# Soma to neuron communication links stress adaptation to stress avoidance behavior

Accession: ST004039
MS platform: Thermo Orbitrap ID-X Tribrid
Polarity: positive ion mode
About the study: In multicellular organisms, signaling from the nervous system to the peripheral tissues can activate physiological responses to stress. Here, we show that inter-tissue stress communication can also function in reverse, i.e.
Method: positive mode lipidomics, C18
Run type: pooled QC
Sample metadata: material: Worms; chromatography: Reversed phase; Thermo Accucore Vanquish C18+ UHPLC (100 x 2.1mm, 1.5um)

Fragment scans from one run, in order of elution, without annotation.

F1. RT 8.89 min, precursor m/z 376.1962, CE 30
mz = 53.0718; abundance = 74
mz = 56.2004; abundance = 71
mz = 58.3113; abundance = 100
mz = 75.1806; abundance = 69
mz = 137.0966; abundance = 75
mz = 329.4582; abundance = 73

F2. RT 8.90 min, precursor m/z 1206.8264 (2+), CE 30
mz = 184.0731; abundance = 100
mz = 241.1859; abundance = 15
mz = 524.3179; abundance = 27
mz = 678.1515; abundance = 14

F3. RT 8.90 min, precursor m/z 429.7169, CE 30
mz = 50.7577; abundance = 81
mz = 52.6709; abundance = 82
mz = 62.0735; abundance = 84
mz = 74.4916; abundance = 99
mz = 88.1118; abundance = 90
mz = 111.6711; abundance = 77
mz = 190.5154; abundance = 85
mz = 309.2096; abundance = 100
mz = 317.6468; abundance = 81

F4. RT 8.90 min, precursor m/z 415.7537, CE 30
mz = 87.7032; abundance = 72
mz = 88.1115; abundance = 73
mz = 104.4649; abundance = 67
mz = 115.2106; abundance = 81
mz = 119.0859; abundance = 100

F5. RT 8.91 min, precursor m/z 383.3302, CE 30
mz = 51.6418; abundance = 18
mz = 58.1818; abundance = 20
mz = 87.2842; abundance = 20
mz = 118.2719; abundance = 20
mz = 122.7058; abundance = 22
mz = 234.4310; abundance = 19
mz = 383.3311; abundance = 100

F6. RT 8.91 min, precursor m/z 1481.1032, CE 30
mz = 184.0524; abundance = 5
mz = 184.0730; abundance = 100
mz = 185.0772; abundance = 7
mz = 748.6583; abundance = 3
mz = 1054.5448; abundance = 3
mz = 1177.2726; abundance = 3

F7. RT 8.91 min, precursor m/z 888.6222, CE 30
mz = 184.0732; abundance = 100
mz = 750.1769; abundance = 5

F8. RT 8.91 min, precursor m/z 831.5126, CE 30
mz = 124.9996; abundance = 2
mz = 184.0733; abundance = 100
mz = 185.0765; abundance = 8

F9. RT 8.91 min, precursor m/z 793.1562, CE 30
mz = 86.0962; abundance = 3
mz = 184.0732; abundance = 100
mz = 185.0764; abundance = 4

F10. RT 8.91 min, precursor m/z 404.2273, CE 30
mz = 88.1116; abundance = 93
mz = 135.8613; abundance = 100
mz = 149.8286; abundance = 81
mz = 317.3960; abundance = 88

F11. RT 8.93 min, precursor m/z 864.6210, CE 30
mz = 177.1765; abundance = 5
mz = 184.0733; abundance = 100
mz = 237.7973; abundance = 5
mz = 468.5011; abundance = 5

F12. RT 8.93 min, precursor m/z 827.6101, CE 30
mz = 146.9818; abundance = 45
mz = 184.0731; abundance = 100
mz = 185.0769; abundance = 16
mz = 482.0180; abundance = 6
mz = 623.5058; abundance = 12
mz = 645.4858; abundance = 61
mz = 769.4726; abundance = 7

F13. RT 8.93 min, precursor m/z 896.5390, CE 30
mz = 146.9820; abundance = 48
mz = 155.9329; abundance = 21
mz = 184.0737; abundance = 35
mz = 443.1384; abundance = 22
mz = 512.7320; abundance = 23
mz = 631.4684; abundance = 100
mz = 657.5450; abundance = 22
mz = 755.4653; abundance = 50
mz = 781.7176; abundance = 28
mz = 814.5365; abundance = 55

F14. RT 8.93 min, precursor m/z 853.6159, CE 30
mz = 146.9816; abundance = 47
mz = 184.0732; abundance = 24
mz = 365.6742; abundance = 5
mz = 669.4830; abundance = 14
mz = 670.4883; abundance = 100
mz = 671.4975; abundance = 8
mz = 794.4783; abundance = 20

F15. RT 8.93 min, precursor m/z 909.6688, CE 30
mz = 139.9359; abundance = 8
mz = 184.0732; abundance = 100
mz = 300.0130; abundance = 8
mz = 301.0114; abundance = 15
mz = 422.7839; abundance = 7
mz = 467.4319; abundance = 7
mz = 524.3091; abundance = 12

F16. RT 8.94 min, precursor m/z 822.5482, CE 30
mz = 86.0965; abundance = 23
mz = 125.1386; abundance = 12
mz = 146.9831; abundance = 16
mz = 184.0725; abundance = 100
mz = 185.0761; abundance = 24
mz = 186.0781; abundance = 24
mz = 435.1086; abundance = 12

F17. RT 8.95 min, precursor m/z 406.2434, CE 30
mz = 88.1120; abundance = 100
mz = 103.1717; abundance = 80
mz = 188.9090; abundance = 79
mz = 330.5890; abundance = 83
mz = 375.0924; abundance = 83

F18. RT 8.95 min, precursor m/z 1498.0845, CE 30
mz = 184.0730; abundance = 100
mz = 730.5397; abundance = 6
mz = 768.5524; abundance = 5

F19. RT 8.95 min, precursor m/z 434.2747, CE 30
mz = 68.0355; abundance = 75
mz = 74.0959; abundance = 91
mz = 88.1120; abundance = 100
mz = 113.0601; abundance = 86
mz = 135.9930; abundance = 72
mz = 149.1090; abundance = 79
mz = 186.7892; abundance = 76

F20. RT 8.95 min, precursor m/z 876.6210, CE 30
mz = 163.1989; abundance = 5
mz = 184.0730; abundance = 100
mz = 295.8835; abundance = 5
mz = 538.4633; abundance = 7
mz = 795.0764; abundance = 7

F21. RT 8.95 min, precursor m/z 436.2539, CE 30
mz = 149.0236; abundance = 100
mz = 162.1142; abundance = 26
mz = 167.0348; abundance = 36
mz = 209.9255; abundance = 26

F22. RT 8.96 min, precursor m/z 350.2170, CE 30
mz = 58.0913; abundance = 96
mz = 70.4834; abundance = 100
mz = 94.5109; abundance = 89
mz = 109.0534; abundance = 80
mz = 112.4812; abundance = 92
mz = 204.4933; abundance = 93
mz = 322.2008; abundance = 87
mz = 328.0620; abundance = 82

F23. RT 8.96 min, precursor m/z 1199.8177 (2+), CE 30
mz = 184.0727; abundance = 100
mz = 489.5914; abundance = 73
mz = 578.5015; abundance = 73
mz = 631.4752; abundance = 74
mz = 752.5125; abundance = 91

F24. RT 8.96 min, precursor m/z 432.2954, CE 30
mz = 64.9928; abundance = 37
mz = 71.1433; abundance = 33
mz = 74.2536; abundance = 32
mz = 88.1120; abundance = 100
mz = 183.1788; abundance = 38

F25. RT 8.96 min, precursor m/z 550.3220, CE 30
mz = 59.1610; abundance = 81
mz = 60.1295; abundance = 97
mz = 63.6767; abundance = 88
mz = 88.1131; abundance = 100
mz = 88.2256; abundance = 87
mz = 93.0995; abundance = 78
mz = 113.3999; abundance = 86

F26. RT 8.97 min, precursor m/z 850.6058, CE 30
mz = 106.5059; abundance = 2
mz = 184.0731; abundance = 100
mz = 245.4512; abundance = 2
mz = 708.7413; abundance = 2
mz = 792.5566; abundance = 6

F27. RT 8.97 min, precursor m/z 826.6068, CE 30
mz = 113.8980; abundance = 4
mz = 146.9818; abundance = 4
mz = 184.0732; abundance = 100
mz = 643.4670; abundance = 6
mz = 647.8654; abundance = 5
mz = 768.5588; abundance = 7

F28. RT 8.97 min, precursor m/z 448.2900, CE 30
mz = 88.1117; abundance = 100
mz = 123.0816; abundance = 48
mz = 371.0381; abundance = 40
mz = 400.0154; abundance = 41

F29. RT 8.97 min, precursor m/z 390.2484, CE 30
mz = 71.0854; abundance = 11
mz = 88.1124; abundance = 20
mz = 149.0228; abundance = 100
mz = 167.0344; abundance = 15
mz = 173.8301; abundance = 8
mz = 225.8945; abundance = 9

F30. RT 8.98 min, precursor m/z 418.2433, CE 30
mz = 54.2117; abundance = 35
mz = 54.2394; abundance = 33
mz = 76.9110; abundance = 35
mz = 88.1121; abundance = 100
mz = 90.3083; abundance = 34
mz = 97.7214; abundance = 35
